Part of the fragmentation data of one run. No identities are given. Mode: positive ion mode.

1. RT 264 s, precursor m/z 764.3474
"MZ","RelativeIntensity [%]"
"86.0976","7"
"130.0613","4"
"133.0898","5"
"147.0654","4"
"166.0786","4"
"173.1323","5"
"180.1007","56"
"181.0487","6"
"181.1116","5"
"187.1406","4"
"217.1082","5"
"229.1557","5"
"279.1381","5"
"301.1537","100"
"301.2066","5"
"302.1595","22"
"303.1672","10"
"303.2255","4"
"327.1188","8"
"339.1154","98"
"340.1200","14"
"341.1262","10"
"343.0671","5"
"343.1507","6"
"344.1576","6"
"345.1548","5"
"390.1241","5"
"410.1507","5"
"427.0909","4"
"430.3114","5"
"462.1553","6"
"464.2042","15"
"465.1937","5"
"466.1833","4"
"734.9259","5"
"749.3760","5"

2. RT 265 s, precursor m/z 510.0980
"MZ","RelativeIntensity [%]"
"93.0691","6"
"94.0526","42"
"95.0622","12"
"95.0899","6"
"122.0357","7"
"133.0961","7"
"139.9956","9"
"167.0753","11"
"168.0693","6"
"169.0774","10"
"170.0818","10"
"175.1101","7"
"180.0676","6"
"184.0872","41"
"185.0908","22"
"234.0459","58"
"235.0446","18"
"249.0550","100"
"250.0543","16"
"251.0558","9"
"260.1194","46"
"261.1212","27"
"266.0343","24"
"273.0021","6"
"276.1103","8"
"291.0953","6"
"325.0845","7"
"337.2565","7"
"340.0733","9"
"396.3075","7"
"458.2079","18"
"459.2041","21"
"476.1711","7"
"476.2125","13"
"477.2115","11"
"494.2195","12"

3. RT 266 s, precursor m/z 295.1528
"MZ","RelativeIntensity [%]"
"93.0590","8"
"94.0626","7"
"110.0586","24"
"111.0691","14"
"121.0995","6"
"122.0616","20"
"123.0727","10"
"124.0754","100"
"125.0796","14"
"126.0559","8"
"136.0714","17"
"138.0881","7"
"146.0650","6"
"164.0697","42"
"165.0728","11"
"165.0949","7"
"179.0930","11"
"180.0997","14"
"198.1198","7"
"204.0728","12"
"205.0942","8"
"211.1222","15"
"212.1255","21"
"224.1238","10"
"225.1384","11"
"226.1429","12"
"237.1112","10"
"237.1548","7"
"269.1269","8"
"270.1223","8"
"271.1456","13"
"282.1331","7"
"283.1382","29"
"284.1472","13"
"285.1563","34"
"286.1581","11"

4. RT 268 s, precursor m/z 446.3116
"MZ","RelativeIntensity [%]"
"85.0271","8"
"95.0841","8"
"107.0881","5"
"108.0469","8"
"121.1021","10"
"128.0184","5"
"128.0718","21"
"129.0640","5"
"133.0995","7"
"136.0853","5"
"137.0969","11"
"140.1068","5"
"144.0984","9"
"147.1201","5"
"149.0918","15"
"156.1016","5"
"159.1103","6"
"161.1282","14"
"165.0892","20"
"169.0835","9"
"171.1206","7"
"180.1001","6"
"191.0955","5"
"213.1575","5"
"226.1683","7"
"231.1711","5"
"249.1813","12"
"255.2074","6"
"273.2284","5"
"274.2228","8"
"400.1235","7"
"428.3035","6"
"430.3261","100"
"431.3271","23"
"444.2896","6"
"446.3061","5"

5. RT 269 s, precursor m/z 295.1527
"MZ","RelativeIntensity [%]"
"94.0628","22"
"108.0425","16"
"110.0584","25"
"121.0895","7"
"122.0580","29"
"123.0660","32"
"124.0758","100"
"125.0811","33"
"126.0850","5"
"136.0788","27"
"137.0806","5"
"138.0949","5"
"151.0373","5"
"164.0713","74"
"165.0753","9"
"178.0955","6"
"180.0994","17"
"211.1202","47"
"212.1237","9"
"213.1332","9"
"224.1326","7"
"225.1354","23"
"226.1405","11"
"236.1395","7"
"237.1381","5"
"239.1464","7"
"257.1211","10"
"269.1247","19"
"270.1341","6"
"271.1420","28"
"272.1456","8"
"282.1357","17"
"283.1436","31"
"284.1561","7"
"285.1561","75"
"286.1583","13"

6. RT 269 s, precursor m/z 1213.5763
"MZ","RelativeIntensity [%]"
"587.2827","3"
"589.3023","100"
"590.3052","33"
"591.3167","10"
"592.3182","2"

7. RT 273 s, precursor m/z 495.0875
"MZ","RelativeIntensity [%]"
"94.0504","8"
"105.0636","14"
"117.0640","4"
"138.0897","6"
"138.1299","4"
"144.0674","6"
"157.0986","7"
"166.0839","11"
"168.0709","6"
"169.0742","100"
"180.1021","27"
"187.1062","6"
"201.1642","5"
"202.0738","8"
"209.0854","7"
"233.0385","18"
"234.0455","9"
"244.0968","8"
"261.0384","5"
"272.1030","44"
"273.1062","16"
"274.1142","7"
"283.2163","4"
"288.0985","9"
"293.1486","5"
"301.1511","5"
"304.0947","18"
"337.2486","15"
"338.0852","8"
"365.1462","5"
"367.1633","5"
"370.0708","9"
"424.2778","6"
"431.1208","7"
"441.3090","14"
"495.0888","14"

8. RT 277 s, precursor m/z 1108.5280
"MZ","RelativeIntensity [%]"
"95.0841","10"
"121.1006","8"
"129.0513","27"
"147.0643","26"
"161.1298","10"
"163.0572","10"
"258.1024","10"
"271.2392","34"
"272.2372","20"
"273.0954","12"
"275.1093","19"
"283.2540","9"
"293.1200","37"
"294.1239","25"
"295.1286","9"
"307.1848","8"
"309.1151","38"
"310.1204","11"
"311.1234","18"
"325.1087","12"
"337.2306","9"
"365.1047","11"
"397.0429","8"
"399.2848","8"
"402.1421","8"
"418.2950","7"
"462.2716","9"
"471.1571","11"
"480.2823","9"
"482.2916","8"
"511.1555","8"
"765.4005","55"
"766.4069","15"
"1104.5128","8"
"1105.5365","9"
"1108.5212","100"

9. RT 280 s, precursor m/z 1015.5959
"MZ","RelativeIntensity [%]"
"123.1148","5"
"155.0690","8"
"205.1046","15"
"219.0781","5"
"303.1317","4"
"337.2451","7"
"364.2071","5"
"368.1269","4"
"373.1770","4"
"392.2076","4"
"431.2993","5"
"462.2622","100"
"463.2632","29"
"464.2714","6"
"464.2956","8"
"465.1448","4"
"480.2754","84"
"481.2753","16"
"482.2249","17"
"482.2832","12"
"483.2522","4"
"487.2956","6"
"498.2839","62"
"499.2903","24"
"500.3004","8"
"516.2909","31"
"517.2994","7"
"533.3256","4"
"538.2867","5"
"539.2824","7"
"610.1398","4"
"822.2543","7"
"960.5103","4"
"1015.5821","6"

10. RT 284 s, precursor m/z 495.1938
"MZ","RelativeIntensity [%]"
"102.0533","19"
"123.0862","6"
"124.0738","6"
"135.1124","9"
"140.0660","7"
"176.0762","6"
"177.0531","7"
"180.1003","100"
"181.1066","18"
"188.0994","6"
"247.1300","6"
"253.1050","6"
"255.1342","7"
"277.1728","6"
"281.0922","5"
"283.1386","6"
"287.1663","8"
"299.1366","6"
"300.1387","7"
"301.1583","31"
"302.1572","8"
"303.1664","17"
"304.1884","23"
"333.1455","6"
"337.2520","8"
"343.1654","12"
"344.1352","7"
"349.1709","6"
"357.1640","6"
"406.1310","8"
"416.3479","6"
"430.2966","6"
"447.3556","6"
"462.2616","32"
"493.3146","9"
"493.3463","10"

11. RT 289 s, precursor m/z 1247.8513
"MZ","RelativeIntensity [%]"
"155.0667","2"
"355.2599","6"
"373.2717","11"
"374.2732","7"
"391.2764","6"
"426.3156","13"
"427.3195","10"
"429.2520","11"
"431.2706","100"
"432.2771","23"
"433.2731","4"
"449.2802","18"
"450.2835","6"
"632.3958","3"
"632.9095","6"
"633.4077","3"
"800.5791","3"
"817.5776","5"
"818.5671","4"
"819.5843","2"
"839.5519","62"
"840.5580","33"
"841.5577","9"
"855.5125","2"
"856.5312","3"

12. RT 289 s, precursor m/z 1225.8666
"MZ","RelativeIntensity [%]"
"355.2592","34"
"356.2627","8"
"373.2696","100"
"374.2728","25"
"375.2772","4"
"391.2798","39"
"392.2831","11"
"781.5587","4"
"782.5602","2"
"799.5673","18"
"800.5730","10"
"801.5731","2"
"817.5798","74"
"818.5837","39"
"819.5860","10"

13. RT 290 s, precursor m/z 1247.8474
"MZ","RelativeIntensity [%]"
"132.1009","2"
"165.0796","2"
"199.0988","3"
"250.0627","2"
"293.1418","4"
"355.2610","6"
"373.2694","13"
"374.2724","6"
"426.3215","10"
"427.2464","3"
"427.3188","8"
"429.2551","9"
"430.2507","2"
"431.1306","2"
"431.2733","100"
"431.4828","2"
"432.2768","19"
"433.0539","3"
"433.1875","2"
"434.2616","5"
"435.2679","2"
"449.2825","20"
"450.2826","5"
"472.3191","2"
"487.2184","2"
"817.5939","2"
"818.6166","6"
"819.5804","4"
"837.5327","2"
"839.5587","58"
"840.5635","26"
"841.5536","8"
"841.6047","5"

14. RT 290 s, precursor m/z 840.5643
"MZ","RelativeIntensity [%]"
"355.2574","9"
"356.2643","3"
"373.2589","4"
"374.2716","3"
"429.2585","14"
"430.2610","6"
"431.2720","100"
"432.2742","29"
"433.2814","5"
"434.2575","5"
"449.2824","17"
"450.2884","4"

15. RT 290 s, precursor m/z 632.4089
"MZ","RelativeIntensity [%]"
"110.0703","4"
"111.0396","4"
"140.0684","5"
"149.0927","6"
"177.0527","6"
"179.1043","4"
"204.0887","4"
"212.0504","4"
"213.0805","4"
"221.1437","5"
"225.0827","6"
"228.1830","4"
"245.1547","6"
"304.1461","4"
"327.1328","7"
"329.1637","4"
"337.2457","5"
"355.2610","100"
"355.3208","7"
"356.2632","19"
"357.2571","10"
"370.0729","5"
"373.2657","31"
"374.2698","10"
"375.2629","5"
"409.1247","4"
"418.2587","4"
"431.2675","7"
"443.2407","6"
"447.2362","8"
"465.2681","4"
"555.0632","4"
"567.1707","6"
"568.1329","5"
"614.0922","7"
"630.3292","5"

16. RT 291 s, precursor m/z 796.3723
"MZ","RelativeIntensity [%]"
"110.0618","5"
"123.1210","6"
"134.0947","6"
"135.1193","6"
"155.0713","9"
"160.1185","6"
"169.0612","5"
"180.1079","6"
"183.1718","6"
"187.1488","6"
"194.0262","100"
"195.0256","25"
"196.0253","6"
"210.0282","9"
"223.1697","5"
"253.1032","5"
"278.0718","6"
"282.0599","18"
"284.0654","5"
"287.1976","5"
"310.0562","5"
"328.0612","49"
"329.0659","11"
"346.0721","6"
"350.0421","6"
"355.2663","8"
"373.2829","9"
"387.1333","7"
"390.2103","6"
"393.2153","6"
"399.0866","6"
"404.1616","5"
"410.0633","85"
"411.0846","8"
"478.1538","6"
"631.2676","5"

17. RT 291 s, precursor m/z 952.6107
"MZ","RelativeIntensity [%]"
"129.0528","3"
"136.0386","3"
"150.1336","3"
"157.1017","3"
"201.1223","3"
"305.1042","3"
"319.2418","5"
"337.2554","14"
"338.2510","6"
"343.1637","3"
"355.2566","4"
"381.1732","3"
"407.2585","4"
"410.0656","15"
"413.2130","3"
"490.2912","100"
"491.2972","44"
"492.2974","12"
"507.1718","3"
"508.3043","43"
"509.3079","15"
"524.3085","3"
"526.3083","18"
"527.3468","3"
"528.3184","3"
"530.3064","3"
"533.2358","3"
"542.3434","5"
"543.1652","3"
"543.3163","5"
"544.3217","32"
"545.3261","16"
"546.3459","4"
"547.3338","3"
"548.2173","3"
"646.3536","3"

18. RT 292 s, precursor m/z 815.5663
"MZ","RelativeIntensity [%]"
"194.0276","3"
"245.1543","2"
"325.2533","2"
"328.0582","3"
"335.2360","6"
"337.2465","5"
"353.2462","33"
"354.2492","9"
"355.2608","59"
"356.2670","13"
"371.2570","85"
"372.2600","22"
"373.2711","41"
"374.2749","9"
"389.2677","100"
"390.2712","28"
"391.2798","8"
"392.2814","2"
"407.2786","49"
"408.2823","16"
"409.2812","3"
"410.0678","6"
"411.0798","4"

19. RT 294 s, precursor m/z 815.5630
"MZ","RelativeIntensity [%]"
"141.0931","6"
"192.0233","3"
"207.1413","8"
"211.1437","5"
"235.1481","3"
"245.1469","3"
"259.1616","3"
"279.2068","4"
"312.2462","3"
"335.2303","3"
"337.2494","3"
"353.2483","32"
"354.2473","13"
"355.2572","65"
"356.2626","18"
"369.2419","5"
"371.2530","74"
"372.2585","16"
"373.2701","100"
"374.2737","30"
"375.2694","7"
"378.1974","3"
"387.2778","3"
"388.2629","3"
"389.2661","89"
"390.2693","31"
"391.2828","11"
"395.0764","3"
"407.1720","3"
"407.2744","56"
"408.2165","4"
"408.2770","6"
"409.1444","3"
"409.2486","3"
"409.2776","3"
"411.0796","12"

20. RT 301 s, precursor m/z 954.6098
"MZ","RelativeIntensity [%]"
"115.0742","4"
"135.1176","3"
"143.1140","4"
"165.0943","6"
"247.1128","4"
"254.0714","4"
"283.2134","4"
"326.0576","4"
"337.2511","9"
"363.2454","4"
"412.2777","9"
"413.2910","12"
"414.2930","5"
"423.3186","4"
"430.2948","12"
"431.2964","14"
"432.3017","5"
"448.3089","16"
"449.3110","5"
"450.3071","10"
"451.3203","9"
"465.2853","9"
"466.3160","36"
"467.3175","25"
"468.3246","13"
"469.3310","5"
"471.2623","6"
"487.1009","4"
"488.2987","100"
"489.2976","28"
"490.2964","8"
"492.2407","6"
"492.3209","4"
"544.2991","3"
"590.1529","5"
"933.6614","4"

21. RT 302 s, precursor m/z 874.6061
"MZ","RelativeIntensity [%]"
"111.0415","4"
"158.0814","3"
"188.0670","2"
"191.1565","2"
"209.1204","2"
"221.1883","3"
"238.1404","3"
"253.1904","3"
"264.1616","3"
"276.1536","3"
"277.0348","3"
"303.1965","3"
"319.2410","4"
"337.2524","23"
"373.2737","6"
"411.2852","3"
"412.2822","100"
"413.2920","26"
"414.2990","14"
"415.2973","5"
"430.2926","94"
"431.2980","29"
"432.3043","11"
"433.3051","4"
"448.3073","45"
"449.3072","17"
"450.3211","4"
"451.3283","3"
"464.2740","9"
"465.2893","3"
"466.1949","27"
"466.3161","67"
"467.2113","5"
"467.3208","15"
"468.3254","4"
"469.1913","2"

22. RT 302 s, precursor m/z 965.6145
"MZ","RelativeIntensity [%]"
"101.0578","3"
"145.0451","4"
"155.0685","10"
"197.1323","5"
"232.0769","3"
"261.1689","3"
"337.2463","14"
"412.2809","92"
"413.2808","11"
"414.2903","9"
"429.2510","4"
"430.2911","100"
"431.2924","25"
"432.3185","5"
"448.3022","42"
"449.3083","23"
"464.2813","48"
"465.2891","10"
"466.1934","31"
"466.3122","71"
"467.1976","10"
"467.3141","17"
"468.1961","5"
"468.3150","5"
"482.2871","8"
"483.2897","4"
"500.2996","5"
"505.2905","4"
"517.3358","3"
"522.2811","5"
"536.2167","4"
"541.3076","3"
"547.2458","3"
"560.3234","4"
"575.3076","3"
"907.2930","6"

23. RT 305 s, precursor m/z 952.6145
"MZ","RelativeIntensity [%]"
"145.1023","2"
"155.0736","3"
"236.0951","2"
"319.2385","2"
"337.2543","10"
"355.2569","2"
"356.2656","2"
"464.2749","18"
"465.2826","4"
"482.2959","5"
"490.2928","100"
"491.2976","39"
"492.3030","9"
"508.3039","48"
"509.3047","16"
"510.3129","4"
"526.3110","42"
"527.3141","14"
"528.3336","3"
"544.3233","61"
"545.3297","22"
"546.3354","5"
"566.3047","3"

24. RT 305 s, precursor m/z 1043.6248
"MZ","RelativeIntensity [%]"
"157.1009","2"
"201.1340","2"
"205.1089","3"
"327.1251","2"
"337.2513","6"
"338.2417","3"
"344.1732","2"
"356.2660","2"
"370.1856","2"
"463.2834","2"
"464.2746","24"
"465.2776","11"
"480.3489","5"
"482.2935","7"
"483.2944","4"
"490.2921","69"
"491.2964","25"
"500.2929","6"
"501.2963","2"
"508.3033","47"
"509.3091","12"
"510.3055","4"
"522.2881","2"
"526.3158","53"
"527.3147","14"
"528.3323","4"
"544.3230","100"
"545.3296","33"
"546.3239","5"

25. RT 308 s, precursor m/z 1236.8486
"MZ","RelativeIntensity [%]"
"353.2475","5"
"389.2679","12"
"390.2686","3"
"407.2781","8"
"408.2829","2"
"424.3046","100"
"425.3074","25"
"426.3101","4"
"813.5529","29"
"814.5592","16"
"815.5627","4"
"830.5807","30"
"831.5837","14"
"832.5911","4"
"835.5404","4"

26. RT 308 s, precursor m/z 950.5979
"MZ","RelativeIntensity [%]"
"140.0689","3"
"227.1405","3"
"319.2388","3"
"337.2449","12"
"353.2439","2"
"490.2917","100"
"491.2932","32"
"492.2910","10"
"508.2993","81"
"509.3049","28"
"510.3050","6"
"526.3094","48"
"527.3115","23"
"528.3165","5"
"542.2878","3"
"543.2948","4"
"544.3187","79"
"545.3235","27"
"546.2952","2"
"546.3322","5"
"547.3067","3"

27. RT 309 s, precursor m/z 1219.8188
"MZ","RelativeIntensity [%]"
"335.2300","3"
"353.2433","28"
"354.2481","9"
"371.2538","14"
"389.2640","87"
"390.2694","21"
"391.2728","4"
"407.2746","53"
"408.2780","14"
"409.2829","3"
"795.5366","9"
"796.5451","6"
"813.5444","100"
"814.5482","48"
"815.5528","14"
"816.5651","2"

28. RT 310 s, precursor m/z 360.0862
"MZ","RelativeIntensity [%]"
"77.0406","4"
"85.0299","5"
"100.0693","3"
"109.0083","3"
"121.0657","11"
"136.0204","100"
"137.0223","12"
"138.0059","4"
"138.0909","2"
"142.0764","2"
"149.0583","6"
"150.0371","2"
"151.1500","2"
"155.0228","3"
"155.1003","2"
"157.1077","3"
"161.0984","4"
"161.1310","8"
"164.0138","38"
"165.0191","7"
"170.0977","3"
"181.1166","3"
"184.0445","3"
"187.1045","3"
"190.1669","2"
"192.0106","5"
"194.0251","16"
"215.0348","2"
"221.0248","3"
"228.1201","2"
"237.0504","5"
"252.1284","2"
"253.0530","4"
"255.0737","3"
"296.0683","4"
"322.1471","3"

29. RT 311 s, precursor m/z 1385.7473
"MZ","RelativeIntensity [%]"
"129.0546","13"
"141.0560","9"
"147.1189","7"
"155.0671","20"
"185.1330","8"
"189.1616","10"
"203.1781","9"
"205.1044","11"
"213.1255","11"
"243.0872","20"
"255.2108","8"
"257.1021","15"
"271.2381","18"
"273.0909","11"
"283.2047","13"
"293.1471","9"
"301.2183","9"
"309.1085","14"
"371.1630","7"
"381.1685","7"
"393.2353","15"
"411.2489","13"
"412.2534","18"
"429.2564","100"
"430.2702","28"
"431.2684","11"
"447.2685","83"
"448.2738","17"
"539.2946","9"
"557.3126","8"
"575.3143","31"
"576.3177","7"
"591.3142","7"
"593.3371","16"
"717.4894","7"
"719.3529","7"

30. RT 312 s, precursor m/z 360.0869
"MZ","RelativeIntensity [%]"
"91.0506","3"
"96.0908","4"
"107.0877","3"
"119.0943","3"
"121.0649","17"
"123.0823","3"
"128.0587","3"
"131.0863","6"
"133.0605","3"
"135.0736","4"
"136.0204","100"
"137.0237","7"
"145.1001","7"
"149.0579","5"
"150.0363","3"
"159.1180","7"
"162.0943","3"
"163.0784","4"
"164.0147","46"
"165.0160","4"
"169.0894","4"
"177.1257","3"
"178.0314","3"
"179.1410","4"
"181.0697","3"
"192.0064","6"
"194.0259","13"
"204.0904","4"
"206.0297","6"
"236.0540","5"
"261.1138","6"
"266.0676","3"
"268.0764","4"
"274.1405","3"
"289.1933","3"
"324.2795","6"

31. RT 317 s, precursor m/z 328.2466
"MZ","RelativeIntensity [%]"
"85.0296","100"
"86.0295","13"
"99.0430","9"
"100.0768","5"
"107.0799","9"
"110.1064","6"
"111.0817","5"
"129.0813","8"
"144.0504","5"
"144.0998","5"
"194.0935","4"
"200.0741","10"
"213.0817","6"
"237.0987","6"
"282.1426","7"

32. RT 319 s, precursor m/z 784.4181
"MZ","RelativeIntensity [%]"
"107.0886","4"
"110.0664","3"
"111.0453","3"
"122.1024","3"
"125.0605","3"
"134.1037","3"
"149.0553","3"
"163.0611","4"
"163.1423","3"
"203.0953","3"
"203.1826","5"
"217.1039","3"
"229.1950","4"
"231.1179","4"
"239.0989","6"
"240.0901","3"
"248.1727","3"
"273.0231","3"
"273.1951","5"
"290.1123","3"
"308.0493","3"
"326.1622","4"
"364.0427","3"
"367.2541","3"
"377.0812","3"
"378.1590","3"
"379.2759","4"
"389.0780","3"
"428.1906","3"
"493.1469","3"
"494.1920","3"
"507.2607","3"
"522.3107","3"
"637.3674","3"
"668.3005","3"
"784.4160","100"

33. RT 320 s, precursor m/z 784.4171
"MZ","RelativeIntensity [%]"
"85.0275","8"
"107.0890","10"
"131.0860","5"
"148.1138","5"
"155.0662","6"
"181.0943","6"
"227.1236","6"
"240.1019","13"
"255.0806","6"
"257.2291","5"
"261.0193","5"
"268.1576","5"
"271.2069","6"
"271.2437","8"
"272.2428","10"
"281.1685","5"
"291.0787","5"
"295.0912","7"
"329.2768","15"
"330.2848","6"
"336.1665","6"
"343.2009","6"
"352.2443","6"
"380.2807","6"
"390.4328","5"
"407.2250","6"
"413.1740","5"
"414.1654","5"
"429.2202","6"
"541.0895","5"
"611.2986","5"
"637.3402","6"
"653.3105","6"
"769.3095","11"
"772.8230","5"
"784.4215","100"

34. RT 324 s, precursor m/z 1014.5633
"MZ","RelativeIntensity [%]"
"139.0815","3"
"143.0732","3"
"154.0533","3"
"185.9982","2"
"204.0816","2"
"214.1160","2"
"275.1113","3"
"293.1591","2"
"294.1709","3"
"299.1382","3"
"303.1405","3"
"335.2319","6"
"364.3078","2"
"371.2566","3"
"375.2809","3"
"389.2632","3"
"465.1863","2"
"474.2879","3"
"486.2030","2"
"488.2753","6"
"506.2844","8"
"507.2912","11"
"524.3005","56"
"525.3090","12"
"526.2990","6"
"542.3110","100"
"543.3197","23"
"544.3118","5"
"564.3015","4"
"565.3071","2"
"568.3430","3"
"602.2847","3"
"953.7109","2"

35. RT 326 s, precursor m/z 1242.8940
"MZ","RelativeIntensity [%]"
"355.2607","3"
"373.2697","13"
"374.2733","3"
"391.2794","3"
"426.3173","80"
"427.3214","21"
"428.3225","3"
"799.5623","3"
"817.5756","100"
"818.5776","54"
"819.5825","15"
"834.5990","55"
"835.6038","29"
"836.6089","8"
"839.5563","4"

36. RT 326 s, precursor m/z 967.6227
"MZ","RelativeIntensity [%]"
"125.0571","3"
"127.0393","4"
"135.0573","4"
"140.1134","3"
"148.0993","4"
"150.0609","4"
"154.0508","3"
"155.0696","4"
"173.0892","4"
"243.1958","2"
"333.2024","3"
"335.2294","3"
"373.2714","7"
"374.2747","2"
"397.1738","2"
"467.2245","3"
"488.2863","3"
"504.3111","3"
"505.3123","3"
"506.2810","3"
"507.2765","4"
"524.2991","25"
"525.2971","14"
"539.3253","3"
"540.3083","3"
"542.3043","100"
"543.3143","31"
"544.3079","9"
"545.3268","3"
"554.3267","3"
"558.3119","3"
"559.3256","10"
"561.3468","3"
"562.3083","4"
"564.2860","17"
"578.3521","2"

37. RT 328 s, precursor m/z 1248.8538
"MZ","RelativeIntensity [%]"
"155.0681","3"
"355.2600","7"
"356.2647","3"
"373.2718","17"
"374.2748","10"
"375.2740","2"
"391.2839","3"
"392.2786","3"
"426.3189","51"
"427.3222","47"
"428.3231","15"
"429.2605","3"
"431.2723","42"
"432.2790","11"
"449.2861","4"
"799.5713","2"
"800.5748","3"
"817.5828","24"
"818.5842","52"
"819.5858","46"
"820.5945","16"
"821.6137","3"
"834.6048","10"
"835.6093","25"
"836.6085","18"
"837.6224","7"
"839.5623","100"
"840.5668","53"
"841.5698","17"
"842.5581","2"
"855.5197","3"

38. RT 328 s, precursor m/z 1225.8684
"MZ","RelativeIntensity [%]"
"355.2609","16"
"356.2646","4"
"373.2708","59"
"374.2742","16"
"375.2771","2"
"391.2820","7"
"781.5552","3"
"799.5670","13"
"800.5700","7"
"817.5765","100"
"818.5804","53"
"819.5839","14"
"820.5845","2"

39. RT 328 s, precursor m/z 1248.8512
"MZ","RelativeIntensity [%]"
"155.0676","3"
"355.2564","3"
"356.2593","4"
"373.2708","17"
"374.2769","10"
"375.2797","4"
"391.2755","2"
"392.2885","5"
"426.3187","48"
"427.3256","43"
"428.3245","19"
"429.2504","3"
"429.3207","3"
"431.2738","50"
"432.2773","10"
"433.2812","3"
"449.2838","6"
"800.5881","4"
"817.5876","21"
"818.5870","42"
"819.5919","42"
"820.5938","11"
"821.5847","3"
"834.6088","10"
"835.6126","21"
"836.6166","19"
"837.6115","6"
"838.5522","3"
"838.6188","3"
"839.5615","100"
"840.5690","42"
"841.5703","20"
"842.5704","3"
"855.5369","2"

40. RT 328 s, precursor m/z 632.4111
"MZ","RelativeIntensity [%]"
"217.0446","3"
"225.1131","2"
"225.1405","2"
"237.1810","3"
"245.1591","5"
"255.2084","2"
"261.1595","2"
"301.1221","4"
"337.2482","6"
"355.2601","100"
"356.2646","22"
"359.1820","3"
"373.2688","25"
"374.2679","7"
"401.2494","2"
"410.2788","2"
"419.7666","2"
"428.1530","2"
"431.2713","4"
"447.2407","5"
"464.2449","2"
"465.2431","8"
"466.2547","3"
"467.2595","4"
"483.2529","5"
"623.8964","3"
"624.9483","2"
"629.2642","2"
"632.4050","3"

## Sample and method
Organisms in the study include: Homo sapiens, Bacteria
Mass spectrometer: Orbitrap Fusion
Preparation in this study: Fecal samples; TMT MS3 quantitative proteomics on Orbitrap Fusion; metabolomics by LC-MS/MS on Bruker Maxis qTOF.
Data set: UC Severity Multiomics MSV000082094
